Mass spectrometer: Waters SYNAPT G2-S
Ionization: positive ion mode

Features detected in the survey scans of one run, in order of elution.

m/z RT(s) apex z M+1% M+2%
552.629 1297 3.2e2 - - -
666.575 1297 2.9e2 - - -
363.369 1298 4.7e2 - - -
332.305 1298 3.1e2 - - -
297.140 1299 3.8e2 - - -
275.044 1299 3.4e2 - - -
199.178 1300 3.2e2 - - -
454.223 1300 3.0e2 - - -
430.155 1300 3.0e2 - - -
600.459 1300 2.9e2 - - -
542.556 1301 5.5e2 - - -
418.237 1302 5.4e2 - - -
266.999 1302 4.7e2 - - -
783.135 1302 3.6e2 - - -
763.213 1304 5.2e2 - - -
474.460 1304 5.0e2 - - -
373.181 1304 4.1e2 - - -
221.081 1304 3.4e2 - - -
194.074 1305 5.8e2 - - -
403.102 1305 5.8e2 - - -
230.137 1305 4.0e2 - - -
261.072 1305 3.7e2 - - -
345.149 1305 3.5e2 - - -
556.434 1305 3.4e2 - - -
539.159 1305 3.1e2 - - -
400.978 1305 2.9e2 - - -
387.132 1306 4.3e2 - - -
118.063 1306 4.0e2 - - -
504.100 1306 2.9e2 - - -
429.234 1308 3.8e2 - - -
374.373 1308 3.6e2 - - -
571.593 1309 3.7e2 - - -
838.225 1309 3.3e2 - - -
516.530 1310 5.8e2 - - -
280.114 1310 4.2e2 - - -
135.079 1311 3.9e2 - - -
195.183 1311 3.1e2 - - -
348.321 1312 5.1e2 - - -
430.084 1312 4.6e2 - - -
837.236 1312 3.2e2 - - -
356.067 1314 4.3e2 - - -
502.490 1315 4.8e2 - - -
409.176 1315 3.9e2 - - -
277.104 1315 3.0e2 - - -
283.046 1315 3.0e2 - - -
403.406 1315 2.9e2 - - -
284.992 1316 5.7e2 - - -
277.099 1316 3.6e2 - - -
445.287 1316 3.1e2 - - -
691.587 1316 3.0e2 - - -
294.169 1317 4.0e2 - - -
489.310 1317 3.9e2 - - -
417.028 1317 3.0e2 - - -
664.450 1317 2.9e2 - - -
751.222 1318 3.0e2 - - -
615.445 1318 3.0e2 - - -
304.079 1318 2.9e2 - - -
266.994 1319 3.7e2 - - -
523.592 1319 3.3e2 - - -
639.266 1320 4.0e2 - - -
306.302 1320 3.9e2 - - -
802.246 1320 3.6e2 - - -
764.208 1321 4.2e2 - - -
635.403 1321 3.4e2 - - -
139.121 1321 2.8e2 - - -
332.302 1322 4.4e2 - - -
275.090 1322 3.8e2 - - -
539.155 1322 3.7e2 - - -
424.197 1322 3.3e2 - - -
209.170 1324 4.1e2 - - -
333.054 1324 4.0e2 - - -
591.376 1324 3.5e2 - - -
533.335 1324 3.0e2 - - -
227.107 1324 3.0e2 - - -
783.144 1324 3.0e2 - - -
547.351 1324 3.0e2 - - -
373.115 1324 2.9e2 - - -
118.064 1325 2.8e2 - - -
214.251 1326 3.8e2 - - -
504.100 1326 3.6e2 - - -
172.092 1326 3.0e2 - - -
261.073 1327 4.1e2 - - -
365.152 1327 3.8e2 - - -
404.093 1327 3.5e2 - - -
275.104 1328 5.3e2 - - -
266.115 1328 4.7e2 - - -
689.192 1328 4.7e2 - - -
708.111 1328 3.7e2 - - -
387.093 1328 3.1e2 - - -
577.360 1328 3.1e2 - - -
329.100 1328 2.9e2 - - -
210.989 1329 3.4e2 - - -
430.153 1329 3.3e2 - - -
633.103 1329 3.0e2 - - -
342.013 1330 4.6e2 - - -
725.218 1331 5.4e2 1 64 -
375.209 1331 4.7e2 - - -
287.091 1331 4.2e2 - - -
489.048 1331 3.4e2 - - -
224.088 1331 3.1e2 - - -
343.011 1331 3.0e2 - - -
679.428 1333 3.7e2 - - -
124.962 1333 3.3e2 - - -
665.565 1333 3.2e2 - - -
478.220 1333 2.8e2 - - -
665.572 1334 5.8e2 1 56 -
387.122 1334 5.0e2 - - -
440.170 1334 4.6e2 - - -
681.567 1334 3.8e2 - - -
232.093 1334 3.5e2 - - -
445.285 1334 3.3e2 - - -
178.131 1334 3.3e2 - - -
178.871 1334 3.0e2 - - -
282.047 1335 5.2e2 - - -
377.091 1335 3.8e2 - - -
336.145 1335 3.3e2 - - -
631.104 1336 6.0e2 - - -
361.067 1337 4.5e2 - - -
552.626 1337 3.9e2 - - -
512.408 1337 3.3e2 - - -
726.217 1337 3.3e2 - - -
543.561 1337 3.2e2 - - -
615.444 1337 3.2e2 - - -
337.139 1337 3.2e2 - - -
615.174 1337 3.0e2 - - -
332.303 1338 3.6e2 - - -
593.431 1338 3.4e2 - - -
721.495 1338 3.0e2 - - -
213.844 1338 2.9e2 - - -
394.435 1340 4.5e2 - - -
403.106 1340 4.3e2 - - -
139.986 1340 3.6e2 - - -
614.475 1340 2.8e2 - - -
837.231 1341 4.9e2 - - -
344.109 1341 4.2e2 - - -
416.031 1341 3.8e2 - - -
277.101 1341 3.4e2 - - -
615.395 1341 3.4e2 - - -
453.204 1341 3.4e2 - - -
529.508 1341 3.1e2 - - -
637.299 1341 2.9e2 - - -
318.073 1342 5.3e2 - - -
472.444 1342 4.9e2 - - -
332.182 1342 4.0e2 - - -
556.433 1342 3.6e2 - - -
658.500 1342 3.0e2 - - -
417.162 1342 2.9e2 - - -
277.114 1343 4.8e2 - - -
352.210 1343 4.3e2 - - -
327.377 1343 3.6e2 - - -
531.525 1343 3.3e2 - - -
204.099 1343 3.1e2 - - -
360.082 1344 4.9e2 - - -
287.088 1345 5.6e2 - - -
312.358 1345 4.2e2 - - -
332.059 1345 3.7e2 - - -
544.163 1345 3.4e2 - - -
632.105 1345 3.4e2 - - -
351.149 1345 3.1e2 - - -
351.109 1346 5.1e2 - - -
663.448 1346 3.7e2 - - -
710.196 1346 3.2e2 - - -
210.990 1346 2.9e2 - - -
639.272 1347 3.3e2 - - -
404.091 1348 4.8e2 - - -
132.100 1348 4.3e2 - - -
593.432 1348 3.4e2 - - -
422.467 1350 6.0e2 - - -
332.300 1350 4.8e2 - - -
637.295 1350 4.0e2 - - -
311.167 1350 3.6e2 - - -
306.304 1350 3.2e2 - - -
360.121 1350 3.0e2 - - -
332.351 1351 3.8e2 - - -
178.132 1351 3.4e2 - - -
266.997 1352 3.8e2 - - -
547.352 1352 3.8e2 - - -
474.133 1352 3.7e2 - - -
275.044 1352 3.2e2 - - -
430.081 1352 2.9e2 - - -
430.156 1352 2.8e2 - - -
335.337 1353 5.8e2 - - -
336.149 1353 5.5e2 - - -
763.201 1353 4.1e2 - - -
457.154 1353 4.0e2 - - -
165.111 1353 3.4e2 - - -
365.104 1353 3.1e2 - - -
261.128 1353 3.0e2 - - -
180.967 1353 3.0e2 - - -
723.453 1353 2.9e2 - - -
393.243 1354 4.9e2 - - -
346.305 1354 3.4e2 - - -
352.105 1354 3.2e2 - - -
395.163 1354 3.2e2 - - -
230.137 1356 5.2e2 - - -
154.084 1356 5.0e2 - - -
416.031 1356 3.8e2 - - -
533.334 1356 3.7e2 - - -
570.448 1356 3.7e2 - - -
500.475 1357 4.6e2 - - -
